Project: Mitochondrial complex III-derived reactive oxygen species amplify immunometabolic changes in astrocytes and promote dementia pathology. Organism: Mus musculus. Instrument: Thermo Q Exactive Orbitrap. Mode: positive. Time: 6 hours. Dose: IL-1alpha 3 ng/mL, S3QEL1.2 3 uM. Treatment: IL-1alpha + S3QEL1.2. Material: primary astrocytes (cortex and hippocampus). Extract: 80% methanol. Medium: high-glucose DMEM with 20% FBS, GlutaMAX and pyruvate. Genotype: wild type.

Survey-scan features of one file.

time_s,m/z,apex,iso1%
710,103.087,3.1e5,-
710,188.055,2.3e5,-
710,208.019,9.5e4,-
710,134.056,9.1e4,-
710,156.071,6.0e4,-
710,118.083,5.6e4,-
710,150.112,5.5e4,-
710,124.024,4.5e4,-
710,224.128,3.2e4,-
711,175.119,4.0e5,7
711,438.053,1.5e5,-
711,100.039,1.3e5,-
711,438.100,8.6e4,-
711,179.093,7.1e4,-
711,139.011,5.7e4,-
711,366.087,5.1e4,-
711,147.082,5.0e4,-
711,191.139,4.5e4,-
711,140.034,3.8e4,-
711,125.000,3.8e4,-
711,347.074,3.1e4,-
713,89.107,4.9e5,-
713,384.114,3.7e5,16
713,118.050,3.3e5,-
713,146.045,3.1e5,-
713,416.071,2.7e5,-
713,206.152,2.2e5,21
713,226.082,2.1e5,-
713,190.118,1.1e5,-
713,185.990,9.9e4,-
713,184.066,8.6e4,-
713,120.966,7.4e4,-
713,284.053,6.5e4,-
713,391.101,6.3e4,-
713,137.082,3.4e4,-
714,233.149,4.0e5,13
714,244.079,2.9e5,-
714,72.081,2.6e5,-
714,194.117,2.3e5,-
714,263.061,1.5e5,-
714,292.103,1.5e5,-
714,86.060,1.4e5,-
714,318.129,1.2e5,-
714,156.083,7.0e4,-
714,241.985,6.6e4,-
714,306.075,5.6e4,-
714,190.082,4.9e4,-
714,289.162,4.4e4,-
714,244.093,4.1e4,-
714,364.994,3.7e4,-
714,304.088,3.6e4,-
714,102.066,3.4e4,-
715,203.052,4.6e5,-
715,262.103,3.7e5,15
715,105.042,3.7e5,-
715,205.035,3.2e5,-
715,305.027,3.0e5,-
715,178.071,2.3e5,-
715,467.126,1.2e5,-
715,319.161,9.8e4,-
715,290.084,8.5e4,-
715,344.059,8.2e4,-
715,259.129,7.7e4,-
715,327.008,7.4e4,-
715,284.086,6.2e4,-
715,118.091,6.2e4,-
715,169.133,5.9e4,-
715,144.102,5.7e4,-
715,179.982,5.3e4,-
715,248.170,4.4e4,-
715,163.053,4.3e4,-
716,219.134,2.8e5,-
716,424.064,2.2e5,-
716,220.004,2.1e5,-
716,325.092,1.3e5,-
716,299.121,1.2e5,-
716,302.063,1.2e5,-
716,343.012,1.2e5,-
716,282.034,1.1e5,-
716,477.042,9.3e4,-
716,322.025,8.8e4,-
716,290.145,8.5e4,-
716,449.110,7.4e4,-
716,443.082,6.9e4,-
716,306.058,5.5e4,-
716,479.004,5.3e4,-
716,344.007,4.8e4,-
716,198.097,4.5e4,-
716,272.980,4.5e4,-
716,261.155,4.2e4,-
716,133.097,4.2e4,-
716,119.083,3.6e4,-
716,308.067,3.6e4,-
716,138.066,3.3e4,-
717,195.003,4.6e5,-
717,260.053,4.5e5,7
717,314.040,3.5e5,-
717,336.021,2.4e5,-
717,247.140,2.1e5,-
717,98.984,1.7e5,-
